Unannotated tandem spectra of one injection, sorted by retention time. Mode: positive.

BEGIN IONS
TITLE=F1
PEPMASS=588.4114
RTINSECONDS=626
117.0859 633
118.0907 239
175.1303 528
233.1714 644
244.1589 314
331.2071 457
380.2366 265
389.2528 832
390.2501 263
409.2633 274
409.7614 267
447.2941 999
448.2902 273
496.3302 248
503.3194 276
505.3340 856
563.3766 804
564.3740 351
END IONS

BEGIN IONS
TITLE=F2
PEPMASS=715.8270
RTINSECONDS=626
99.0750 465
115.0719 346
117.0867 999
133.0816 308
157.1189 653
175.1296 912
230.1491 278
233.1714 761
274.1736 189
291.2164 308
349.2595 169
389.2507 170
505.3350 246
623.4071 180
651.4210 192
667.4480 169
679.4659 174
713.8362 173
END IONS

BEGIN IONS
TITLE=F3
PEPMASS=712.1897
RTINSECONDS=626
99.0754 290
115.0677 250
117.0876 702
157.1191 476
175.1297 999
177.1111 151
233.1715 874
291.2164 467
337.1040 236
349.2542 167
365.1366 341
366.1370 419
367.1409 149
369.2549 155
379.2673 144
389.2473 145
447.2855 169
651.4311 210
END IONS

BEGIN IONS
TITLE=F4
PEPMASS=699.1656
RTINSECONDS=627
99.0753 304
115.0722 656
117.0871 541
157.1194 728
159.1358 278
175.1293 999
186.1186 287
226.9506 357
233.1729 915
255.1537 264
267.1769 337
291.2143 356
337.1067 272
349.2600 330
389.2512 255
447.2993 243
579.3741 377
651.4272 292
END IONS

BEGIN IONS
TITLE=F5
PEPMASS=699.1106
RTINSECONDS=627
99.0681 181
117.0791 822
133.0701 313
157.1056 488
175.1146 999
186.1082 347
215.1429 196
233.1542 566
291.1931 252
349.2298 233
419.2331 145
463.2487 152
493.2536 146
505.2905 160
535.2968 140
621.3544 148
637.3751 186
679.4083 147
END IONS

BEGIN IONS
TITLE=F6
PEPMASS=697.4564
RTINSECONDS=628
99.0652 326
115.0612 501
117.0785 999
157.1066 647
175.1170 808
176.1190 153
215.1471 184
233.1539 508
291.1915 242
337.0795 161
355.2015 156
361.1892 153
419.2227 177
447.2521 211
505.2966 242
535.2989 191
574.3600 171
695.4086 185
END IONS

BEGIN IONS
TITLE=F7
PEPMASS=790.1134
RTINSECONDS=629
99.0601 366
115.0520 614
117.0677 999
133.0612 196
157.0940 559
175.1042 990
176.1071 249
197.0820 271
233.1378 663
291.1664 809
311.1530 187
327.1426 203
369.1877 265
371.1715 210
445.1578 418
467.2406 217
741.3481 193
790.1096 206
END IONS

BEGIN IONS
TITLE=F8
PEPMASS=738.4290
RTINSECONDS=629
117.0695 150
157.0939 70
175.1022 125
177.0826 44
233.1349 161
244.1316 40
291.1692 83
371.1687 58
389.1861 64
429.1959 48
447.2170 82
505.2522 65
549.2683 32
563.2861 104
621.3223 52
679.3427 64
716.7008 49
738.4322 999
END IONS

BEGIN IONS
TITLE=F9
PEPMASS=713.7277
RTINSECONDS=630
99.0619 226
115.0540 390
117.0675 449
157.0947 625
175.1017 999
177.0816 166
233.1357 766
264.2253 308
291.1680 234
447.2223 328
505.2476 181
518.4108 702
519.4113 167
536.4167 476
679.3527 182
698.4457 629
699.4446 266
711.3478 182
END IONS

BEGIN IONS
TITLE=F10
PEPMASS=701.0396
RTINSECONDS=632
99.0590 182
115.0546 261
117.0685 999
157.0933 583
175.1015 712
197.0787 233
215.1264 199
233.1338 793
244.1176 152
273.1419 179
291.1659 239
389.1947 165
419.1898 184
447.2129 263
505.2595 247
563.2813 203
667.3206 196
679.3553 185
END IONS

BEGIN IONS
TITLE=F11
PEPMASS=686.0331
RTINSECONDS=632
87.0264 265
115.0515 462
117.0684 961
157.0944 510
175.1030 999
231.1235 203
233.1340 929
234.1403 259
291.1661 340
389.1927 202
419.1943 312
447.2159 288
468.2253 203
477.2369 283
579.2823 220
621.3176 240
651.3162 215
679.3439 213
END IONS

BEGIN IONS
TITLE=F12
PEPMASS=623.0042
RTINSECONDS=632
117.0677 715
157.0944 509
175.1012 999
233.1361 589
244.1221 251
313.1458 289
337.0495 389
375.1733 469
389.1956 272
433.2068 704
447.2231 486
469.2646 261
491.2393 618
492.2413 284
505.2577 739
563.2880 757
607.3159 607
621.3201 464
END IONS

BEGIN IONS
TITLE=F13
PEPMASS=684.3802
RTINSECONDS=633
115.0531 260
117.0677 999
133.0588 162
157.0934 394
175.1012 635
233.1356 495
291.1688 279
337.0496 200
338.0547 213
365.0790 265
366.0777 639
367.0816 364
389.1908 207
447.2156 167
505.2550 205
563.2983 165
651.3347 160
681.3386 168
END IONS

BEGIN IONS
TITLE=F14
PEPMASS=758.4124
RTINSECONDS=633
115.0550 431
117.0680 894
157.0930 705
175.1006 999
186.0904 310
195.1134 200
215.1236 282
233.1351 865
244.1252 250
291.1693 422
445.1638 789
446.1648 186
506.2598 180
549.2617 205
621.3183 198
679.3580 200
737.3604 175
755.3671 185
END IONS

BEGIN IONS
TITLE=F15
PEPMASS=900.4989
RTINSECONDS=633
117.0686 557
157.0940 353
175.1011 666
186.0913 439
233.1348 962
244.1220 563
262.1558 349
273.1397 445
291.1688 514
331.1750 320
447.2174 347
505.2609 408
587.4501 306
621.3143 421
737.3820 393
898.0199 346
898.5204 468
900.4983 999
END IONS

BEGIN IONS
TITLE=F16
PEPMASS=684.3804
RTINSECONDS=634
99.0603 273
115.0529 302
117.0673 909
157.0941 408
175.1021 999
176.1025 211
186.0917 211
215.1090 287
233.1332 791
291.1665 790
365.0740 409
366.0789 314
367.0773 319
447.2256 362
449.1953 236
477.2277 372
505.2489 209
621.3090 327
END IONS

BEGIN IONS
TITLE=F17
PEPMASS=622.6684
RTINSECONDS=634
115.0512 336
117.0682 550
175.1011 999
179.0843 225
186.0895 320
233.1343 822
291.1675 238
331.1575 298
375.1730 505
389.1849 520
433.2078 445
447.2210 835
467.2322 274
491.2320 403
505.2509 444
549.2679 579
563.2852 428
607.2955 263
END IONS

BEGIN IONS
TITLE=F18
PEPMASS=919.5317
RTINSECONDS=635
99.0605 218
115.0536 361
117.0670 479
157.0926 460
175.1018 999
179.0877 206
215.1217 320
233.1362 352
244.1240 255
291.1639 414
300.1766 176
300.6731 181
328.6978 232
349.2010 175
429.2138 185
563.2853 193
602.3529 208
919.5237 436
END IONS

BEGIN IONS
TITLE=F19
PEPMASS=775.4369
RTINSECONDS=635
87.0261 126
99.0615 214
115.0528 207
117.0675 619
157.0939 489
159.1104 262
175.1010 999
209.0942 139
215.1256 228
223.1030 107
233.1339 865
239.1129 103
327.1432 147
371.0354 131
376.1811 120
441.2233 111
606.3001 116
621.3225 129
END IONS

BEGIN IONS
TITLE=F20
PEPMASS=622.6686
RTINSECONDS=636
117.0685 885
157.0920 912
175.1020 972
186.0923 370
215.1090 318
233.1324 999
291.1700 461
349.1998 324
375.1735 575
389.1855 677
433.2088 602
438.2141 386
447.2209 644
491.2320 643
505.2488 745
506.2525 400
549.2712 615
607.3028 926
END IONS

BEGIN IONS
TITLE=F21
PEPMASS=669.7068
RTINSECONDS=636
115.0522 452
117.0685 283
157.0933 283
175.1017 999
197.0832 192
226.9126 185
233.1337 743
291.1693 213
317.1516 164
338.0458 176
349.2068 176
389.1913 240
438.2242 279
447.2161 197
505.2532 199
579.2765 292
660.3792 174
667.3844 171
END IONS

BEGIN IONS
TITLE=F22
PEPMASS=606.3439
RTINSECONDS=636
87.0260 262
115.0532 479
117.0673 456
157.0936 288
175.1001 570
186.0926 273
233.1346 789
244.1201 222
313.1446 275
337.0399 254
371.1808 251
389.1923 606
390.1862 348
447.2225 738
448.2270 268
503.2368 249
505.2535 999
563.2915 801
END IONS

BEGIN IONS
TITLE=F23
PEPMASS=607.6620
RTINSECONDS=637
117.0691 999
175.1019 670
186.0916 368
193.1089 210
233.1341 936
313.1462 474
331.1549 221
337.0501 380
380.1778 246
389.1873 909
410.2074 195
438.7189 223
447.2190 750
448.2259 304
467.2350 219
503.2381 233
505.2515 699
563.2831 357
END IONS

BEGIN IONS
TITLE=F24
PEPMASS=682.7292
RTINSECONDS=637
115.0526 83
117.0675 235
157.0921 90
159.1100 54
175.1022 246
233.1347 189
291.1694 69
337.0490 409
338.0507 211
339.0553 52
365.0769 999
366.0794 420
367.0826 85
389.1886 61
447.2183 130
505.2524 63
563.2861 59
623.2917 61
END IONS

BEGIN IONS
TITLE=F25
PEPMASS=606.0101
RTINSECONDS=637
99.0625 278
115.0549 353
117.0697 620
175.1019 565
186.0915 343
215.1075 248
233.1356 999
244.1222 314
291.1675 659
331.1567 351
337.0461 326
371.1845 253
380.1816 212
389.1873 741
447.2195 711
505.2516 870
561.2697 306
563.2825 549
END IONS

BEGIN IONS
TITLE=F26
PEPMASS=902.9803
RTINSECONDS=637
157.0944 320
175.1053 368
186.0915 426
233.1344 366
244.1246 391
273.1411 402
291.1714 272
302.1591 398
389.2064 213
447.2176 251
563.2822 211
679.3503 284
737.3886 303
795.4206 206
900.0051 581
900.5010 865
901.0007 619
902.9836 999
END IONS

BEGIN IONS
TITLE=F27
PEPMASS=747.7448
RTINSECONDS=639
99.0594 241
115.0531 282
117.0671 684
157.0946 547
175.1028 999
177.0829 146
186.0880 196
206.1053 142
233.1338 389
291.1638 271
349.1981 163
563.2913 172
651.3200 148
744.7222 369
745.0587 355
745.3929 479
745.7290 234
746.0645 174
END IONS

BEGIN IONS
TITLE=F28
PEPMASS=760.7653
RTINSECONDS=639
99.0612 191
115.0522 276
117.0677 675
133.0605 214
157.0935 587
166.0964 129
173.0676 133
175.1015 999
177.0885 134
215.1272 192
233.1358 698
249.1270 129
291.1695 182
419.1954 126
433.2058 140
445.1596 298
460.2326 130
563.2900 142
END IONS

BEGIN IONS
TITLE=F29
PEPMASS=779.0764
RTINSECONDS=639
87.0269 146
99.0627 164
115.0544 357
117.0681 624
133.0611 181
157.0947 655
159.1067 146
175.1018 999
176.1031 166
177.0842 144
215.1254 227
233.1368 632
234.1399 156
291.1688 245
447.2217 172
737.3708 137
776.7736 154
777.0962 189
END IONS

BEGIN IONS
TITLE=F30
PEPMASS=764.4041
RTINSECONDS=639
115.0545 294
117.0689 731
133.0612 242
157.0937 744
159.1093 234
175.1007 999
177.0798 240
197.0796 223
215.1269 161
233.1362 887
291.1707 299
487.2444 170
563.2934 170
621.3143 179
719.4018 203
762.0692 167
762.4153 300
764.4003 172
END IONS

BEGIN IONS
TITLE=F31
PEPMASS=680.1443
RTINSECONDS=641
99.0592 12
115.0533 28
117.0669 48
157.0941 21
175.1012 39
233.1320 26
291.1677 12
337.0493 492
338.0525 97
339.0575 14
365.0760 999
366.0769 225
367.0797 15
449.1964 15
505.2603 17
563.2952 13
565.2696 13
658.3337 11
END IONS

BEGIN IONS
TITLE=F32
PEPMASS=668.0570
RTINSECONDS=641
115.0542 349
117.0682 766
137.0791 196
157.0943 430
175.1020 776
176.1057 179
186.0914 201
215.1088 305
233.1369 999
234.1393 180
291.1676 313
389.1876 269
405.1808 235
447.2215 212
521.2393 238
563.2882 335
621.3196 332
637.3100 184
END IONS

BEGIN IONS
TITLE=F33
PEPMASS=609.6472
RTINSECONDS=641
117.0676 291
157.0709 128
175.1000 270
186.0901 179
226.9144 126
233.1350 214
337.0531 145
380.1798 222
389.1853 323
390.1899 141
409.1975 190
438.2147 251
447.2179 578
467.2336 171
505.2548 402
506.2588 176
563.2866 547
609.6459 999
END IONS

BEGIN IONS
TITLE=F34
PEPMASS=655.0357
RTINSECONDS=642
99.0575 36
115.0533 39
117.0686 98
157.0928 66
175.0999 132
215.1077 31
233.1348 98
291.1717 34
313.1452 35
337.0482 999
338.0524 810
339.0540 151
389.1887 30
447.2225 42
477.2363 39
505.2482 45
593.2924 40
651.3185 34
END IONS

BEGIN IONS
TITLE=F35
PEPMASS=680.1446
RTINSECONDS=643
117.0669 26
157.0969 13
175.1008 28
195.0882 10
233.1381 25
337.0482 464
338.0520 105
365.0756 999
366.0783 196
367.0811 29
563.2915 12
621.3196 11
END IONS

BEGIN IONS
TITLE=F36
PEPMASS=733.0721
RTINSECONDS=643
115.0526 257
117.0676 652
133.0620 169
157.0935 497
173.0665 133
175.1022 999
176.1059 248
186.0853 140
215.1074 153
233.1344 518
291.1703 204
337.0474 166
377.1542 138
465.2748 178
477.2323 177
519.2336 136
570.4620 178
637.3030 138
END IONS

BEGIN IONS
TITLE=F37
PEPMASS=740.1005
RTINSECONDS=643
99.0620 199
117.0685 837
157.0945 355
175.1012 903
186.0893 319
206.1048 289
215.1050 255
233.1330 999
291.1674 456
389.1851 292
390.1915 261
438.2138 260
447.2213 222
505.2523 305
563.2788 361
679.3463 380
736.3802 245
737.3840 602
END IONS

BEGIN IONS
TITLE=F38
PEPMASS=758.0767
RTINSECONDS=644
99.0583 175
115.0522 429
117.0678 999
133.0592 172
157.0942 465
175.1019 550
215.1067 326
233.1349 787
244.1213 181
291.1669 403
367.2156 189
433.2059 403
445.1567 274
447.2165 233
621.3137 223
679.3492 167
737.3800 161
758.0789 185
END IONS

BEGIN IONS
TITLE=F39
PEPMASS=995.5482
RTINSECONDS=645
117.0675 249
157.0916 318
175.1019 369
192.1306 179
215.1230 218
216.8815 152
219.1240 191
234.1398 157
249.1289 149
264.1388 229
267.1365 156
273.1548 149
482.2752 145
574.3091 150
992.5714 409
993.0688 414
993.5764 600
995.5480 999
END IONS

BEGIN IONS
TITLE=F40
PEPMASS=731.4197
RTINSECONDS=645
99.0599 109
115.0538 285
117.0677 999
133.0605 209
157.0934 362
175.1003 690
185.0835 111
186.0931 208
191.0932 122
197.0821 128
215.1237 190
233.1349 697
234.1388 111
255.1107 141
291.1674 320
349.2005 255
449.2032 118
681.3293 158
END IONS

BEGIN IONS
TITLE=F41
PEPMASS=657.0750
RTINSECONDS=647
115.0629 362
117.0782 903
157.1057 603
175.1161 999
186.1055 356
233.1543 878
244.1433 307
361.1854 290
389.2171 343
409.2334 280
419.2271 613
447.2565 605
477.2640 389
505.2943 554
535.3022 346
593.3403 342
621.3676 363
651.3804 432
END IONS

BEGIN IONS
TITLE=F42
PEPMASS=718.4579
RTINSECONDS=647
115.0628 374
117.0780 955
157.1064 672
159.1217 300
175.1168 683
191.1127 211
215.1444 271
233.1548 999
234.1545 221
273.1830 225
291.1912 324
337.0782 332
349.2339 234
477.2649 241
497.2763 215
579.3297 244
667.3582 249
695.3950 256
END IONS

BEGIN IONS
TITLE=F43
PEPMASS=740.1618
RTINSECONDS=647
115.0616 309
117.0782 601
157.1064 408
175.1169 858
233.1548 999
244.1442 386
273.1634 412
291.1905 553
447.2595 271
467.2729 350
496.2905 279
505.2967 582
563.3337 321
621.3644 361
679.4094 413
736.7719 345
737.1039 289
737.4471 552
END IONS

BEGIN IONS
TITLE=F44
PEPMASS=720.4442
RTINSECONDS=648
115.0620 585
117.0767 621
133.0713 231
157.1100 266
175.1170 999
176.1198 212
215.1428 296
233.1555 673
291.1906 266
337.0816 219
349.2340 197
447.2600 252
538.4795 213
579.3309 211
593.3314 198
667.3782 193
695.4133 204
709.4149 245
END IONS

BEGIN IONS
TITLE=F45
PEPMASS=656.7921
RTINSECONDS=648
115.0710 332
117.0871 765
157.1185 451
175.1305 999
186.1202 320
233.1706 585
291.2133 279
337.1042 290
338.1055 354
361.2200 357
389.2483 335
419.2646 392
447.2911 382
477.3009 381
505.3305 492
563.3749 302
621.4171 467
651.4274 350
END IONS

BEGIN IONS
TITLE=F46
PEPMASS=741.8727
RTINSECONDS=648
99.0753 277
117.0873 601
157.1192 485
175.1283 776
186.1229 240
233.1728 999
273.1866 380
291.2148 297
349.2603 242
438.2869 244
447.2954 499
467.3048 248
505.3314 393
563.3723 280
621.4174 527
679.4609 410
680.4575 239
737.5020 350
END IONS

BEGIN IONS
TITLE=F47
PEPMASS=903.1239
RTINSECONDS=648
117.0875 252
157.1199 195
175.1281 183
186.1187 253
215.1431 248
233.1720 375
244.1630 438
273.1847 249
302.2049 331
447.2917 257
563.3771 229
621.4213 213
679.4573 224
737.5035 251
900.1464 456
900.6470 600
901.1507 461
903.1262 999
END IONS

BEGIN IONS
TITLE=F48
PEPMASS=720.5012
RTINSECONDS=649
115.0721 455
117.0876 492
157.1192 483
166.1229 234
175.1297 936
233.1718 999
291.2124 335
389.2506 216
405.2452 205
419.2589 212
538.5175 234
549.3607 201
556.5286 382
563.3769 210
593.3913 193
621.4149 236
651.4335 228
709.4665 255
END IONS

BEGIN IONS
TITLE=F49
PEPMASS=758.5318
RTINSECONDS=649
99.0765 220
115.0706 393
117.0872 961
157.1196 539
175.1290 999
233.1727 632
234.1777 256
291.2141 202
337.1029 224
371.2296 214
389.2538 297
445.2288 306
447.2879 275
491.3157 220
563.3668 188
621.4157 197
679.4662 338
736.4979 199
END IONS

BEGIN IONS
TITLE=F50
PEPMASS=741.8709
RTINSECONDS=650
115.0706 437
117.0868 723
157.1186 519
175.1293 944
186.1201 365
233.1717 999
244.1641 340
273.1790 246
291.2162 354
438.2856 245
447.2946 359
496.3286 261
505.3342 403
525.3506 280
563.3781 436
621.4144 645
679.4596 448
737.5002 476
END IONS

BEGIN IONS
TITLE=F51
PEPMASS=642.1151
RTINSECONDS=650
115.0700 328
117.0869 900
175.1298 999
179.1117 311
206.1381 313
233.1728 695
255.1576 427
389.2494 480
409.2729 498
431.2821 310
433.2751 659
434.2762 319
447.2914 742
491.3159 533
505.3340 722
549.3625 296
563.3775 462
607.4088 512
END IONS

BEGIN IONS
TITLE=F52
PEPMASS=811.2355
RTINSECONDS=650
99.0749 509
115.0730 314
117.0883 609
157.1203 441
159.1333 210
175.1310 999
176.1313 330
177.1111 276
191.1225 210
233.1722 673
283.1677 250
291.2154 539
305.1557 209
311.2940 351
362.9199 247
563.3937 229
808.5623 214
808.8860 355
END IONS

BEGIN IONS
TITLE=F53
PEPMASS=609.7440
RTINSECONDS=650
117.0888 232
157.1180 115
175.1266 164
176.1361 143
233.1727 133
244.1595 99
313.1958 115
331.2075 100
337.1006 197
389.2506 256
409.2611 118
438.2839 249
447.2914 321
467.3059 109
487.3248 99
505.3326 239
563.3734 159
609.7443 999
END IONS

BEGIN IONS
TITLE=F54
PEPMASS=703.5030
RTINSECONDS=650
87.0387 49
117.0872 263
133.0830 46
157.1200 194
159.1358 54
175.1303 235
186.1215 55
226.9455 47
233.1723 180
291.2154 57
365.1346 999
366.1427 54
395.2497 60
419.2646 46
465.3308 50
535.3395 44
565.3522 48
679.4507 48
END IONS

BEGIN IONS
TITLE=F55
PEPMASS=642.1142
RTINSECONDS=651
99.0755 349
115.0693 367
117.0859 571
157.1178 350
175.1298 636
233.1711 999
291.2151 419
331.2078 280
375.2315 439
389.2462 295
433.2806 353
447.2919 716
491.3231 270
505.3335 775
549.3578 412
563.3604 328
607.4092 539
621.4188 341
END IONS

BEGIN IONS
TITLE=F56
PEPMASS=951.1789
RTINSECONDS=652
115.0712 387
117.0866 388
157.1186 568
175.1298 576
186.1199 223
215.1422 316
233.1719 667
273.1861 277
291.2166 311
299.7264 192
349.2585 196
386.7873 173
558.4124 174
585.4188 173
737.4958 201
948.7194 239
949.2075 580
951.1719 999
END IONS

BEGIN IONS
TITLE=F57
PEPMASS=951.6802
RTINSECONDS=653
115.0713 352
117.0867 226
157.1181 544
159.1357 275
175.1285 999
206.1337 274
233.1716 933
273.1835 237
291.2132 244
293.2082 189
302.2078 203
319.7399 274
563.3755 307
795.5466 225
948.6998 407
949.2068 459
949.6916 303
951.6806 862
END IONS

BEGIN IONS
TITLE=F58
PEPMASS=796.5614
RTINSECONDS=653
99.0772 314
115.0710 554
117.0860 842
157.1202 531
159.1337 262
175.1294 999
215.1618 207
233.1716 786
291.2140 252
365.1331 753
366.1346 207
407.2955 182
453.3343 385
457.3239 185
465.3353 185
483.3451 182
505.3371 219
681.4287 157
END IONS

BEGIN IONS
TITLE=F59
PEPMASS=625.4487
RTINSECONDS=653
115.0717 404
117.0875 716
157.1244 227
175.1295 973
186.1192 370
195.1443 227
233.1710 605
291.2143 235
331.2142 194
380.2406 193
389.2480 265
390.2512 256
447.2931 400
457.3229 210
505.3288 292
506.3299 209
621.4170 367
623.4653 999
END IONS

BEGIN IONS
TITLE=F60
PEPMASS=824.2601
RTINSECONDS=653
99.0760 350
115.0713 530
117.0868 631
133.0829 213
137.1035 232
157.1211 677
158.1203 165
175.1289 999
176.1345 173
177.1158 338
233.1702 726
291.2207 190
505.3349 181
518.8352 167
679.4597 166
704.5204 176
711.4365 165
821.8804 164
END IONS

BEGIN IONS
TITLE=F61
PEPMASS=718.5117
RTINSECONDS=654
99.0762 348
115.0711 302
117.0864 966
151.0819 294
157.1182 620
175.1288 999
186.1182 283
206.1357 233
233.1721 766
291.2117 516
377.2057 229
389.2465 274
433.2706 263
505.3311 286
556.5242 235
563.3748 260
621.4238 210
679.4551 200
END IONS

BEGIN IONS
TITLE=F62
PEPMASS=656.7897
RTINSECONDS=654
115.0703 451
117.0866 776
175.1300 999
233.1720 633
291.2116 406
337.1033 402
338.1041 848
339.1096 292
389.2446 455
419.2571 329
447.2910 590
477.2996 422
505.3341 601
535.3390 462
563.3734 441
593.3746 504
621.4174 386
651.4277 347
END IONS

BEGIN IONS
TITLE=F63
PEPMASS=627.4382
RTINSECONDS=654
117.0865 611
157.1203 280
175.1301 905
215.1421 381
233.1750 911
291.2156 491
389.2489 466
409.2722 253
429.2767 314
447.2921 469
503.3144 296
505.3335 550
563.3751 395
621.4190 601
622.4189 252
624.4555 339
625.4789 999
627.4332 252
END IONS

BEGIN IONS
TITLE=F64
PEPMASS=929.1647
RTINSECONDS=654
115.0709 275
117.0870 999
175.1271 549
186.1230 255
215.1417 434
217.1743 260
233.1691 855
244.1603 457
291.2100 261
302.7118 292
407.3053 205
447.2916 300
465.3418 290
505.3332 258
853.5813 278
926.6852 442
927.1845 400
929.1673 957
END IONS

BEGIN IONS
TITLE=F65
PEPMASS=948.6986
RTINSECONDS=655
115.0694 452
117.0864 999
157.1205 749
159.1335 409
175.1295 867
186.1180 248
233.1702 920
244.1645 413
266.1766 320
291.2168 310
407.2940 400
447.2868 268
523.3882 266
665.4329 249
679.4598 381
737.5074 275
781.5125 270
948.6958 444
END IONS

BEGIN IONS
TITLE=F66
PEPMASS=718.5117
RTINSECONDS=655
99.0759 256
115.0714 298
117.0858 960
151.0801 187
157.1177 634
175.1301 837
186.1190 273
215.1436 219
233.1704 999
244.1614 184
291.2132 400
435.2579 215
447.2909 231
505.3369 217
563.3751 218
621.4177 218
623.3893 174
679.4604 226
END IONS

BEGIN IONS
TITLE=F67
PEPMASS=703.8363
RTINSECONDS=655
101.0902 63
115.0714 76
117.0858 360
157.1185 294
175.1279 331
186.1169 53
215.1588 64
233.1712 324
234.1749 58
291.2123 91
365.1327 999
366.1359 66
419.2589 71
491.3186 68
505.3281 61
565.3503 72
621.4153 79
623.3940 90
END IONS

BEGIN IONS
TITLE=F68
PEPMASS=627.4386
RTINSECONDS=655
115.0700 458
117.0857 665
157.1027 240
157.1181 331
175.1293 487
186.1208 560
233.1706 651
291.2123 359
313.1946 275
365.1315 221
389.2496 558
447.2864 758
505.3394 414
563.3749 457
564.3760 230
621.4177 517
622.4195 348
625.4767 999
END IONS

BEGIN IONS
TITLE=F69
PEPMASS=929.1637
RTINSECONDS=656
117.0866 469
157.1180 662
175.1320 597
186.1181 536
215.1396 294
233.1703 718
244.1632 440
270.7059 266
273.1837 266
291.2120 471
331.2262 244
505.3455 249
563.3716 282
621.4155 299
679.4669 274
926.6762 733
927.1803 510
929.1640 999
END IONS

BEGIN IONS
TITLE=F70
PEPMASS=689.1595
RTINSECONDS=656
115.0670 323
117.0862 831
157.1168 607
175.1292 999
186.1186 287
233.1704 906
291.2107 406
453.2903 234
521.3318 206
533.3278 234
563.3684 268
564.3647 221
621.4128 248
637.4111 261
651.4308 210
679.4585 316
685.4630 221
686.4926 274
END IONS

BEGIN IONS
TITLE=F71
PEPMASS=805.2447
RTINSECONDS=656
117.0865 681
157.1187 395
159.1344 212
175.1274 734
176.1311 163
177.1177 196
215.1586 269
233.1712 999
234.1720 179
291.2149 304
349.2613 170
407.2939 245
409.2580 162
504.3185 174
505.3394 180
802.8814 264
803.2127 284
803.5477 292
END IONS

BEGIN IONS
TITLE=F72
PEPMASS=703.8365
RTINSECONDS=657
99.0759 122
115.0714 94
117.0879 310
133.0805 101
157.1194 229
175.1289 433
186.1205 106
233.1729 335
291.2139 105
365.1335 999
366.1378 107
389.2487 96
391.2269 91
447.2892 92
449.2683 89
505.3324 90
563.3719 97
621.4135 122
END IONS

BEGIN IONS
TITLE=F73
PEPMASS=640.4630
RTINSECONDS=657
115.0708 413
117.0865 918
157.1177 469
175.1304 999
186.1185 312
233.1740 578
291.2107 288
375.2353 395
389.2461 589
431.2765 312
433.2740 651
447.2913 738
491.3155 477
505.3382 346
549.3618 348
563.3702 358
607.4042 298
621.4133 369
END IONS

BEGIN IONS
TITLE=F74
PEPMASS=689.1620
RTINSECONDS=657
99.0761 273
115.0721 313
117.0873 999
133.0832 180
157.1152 361
175.1263 616
186.1203 307
233.1715 527
234.1732 206
291.2115 390
337.1089 178
389.2494 183
405.2440 192
419.2578 256
621.4140 210
679.4536 278
685.4698 217
686.4781 194
END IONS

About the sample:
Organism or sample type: Mus musculus
Acquired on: maXis
This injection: material: feces; strain: C57BL/6NHsd
Study: Letrozole Treated Mice Fecal Metabolome
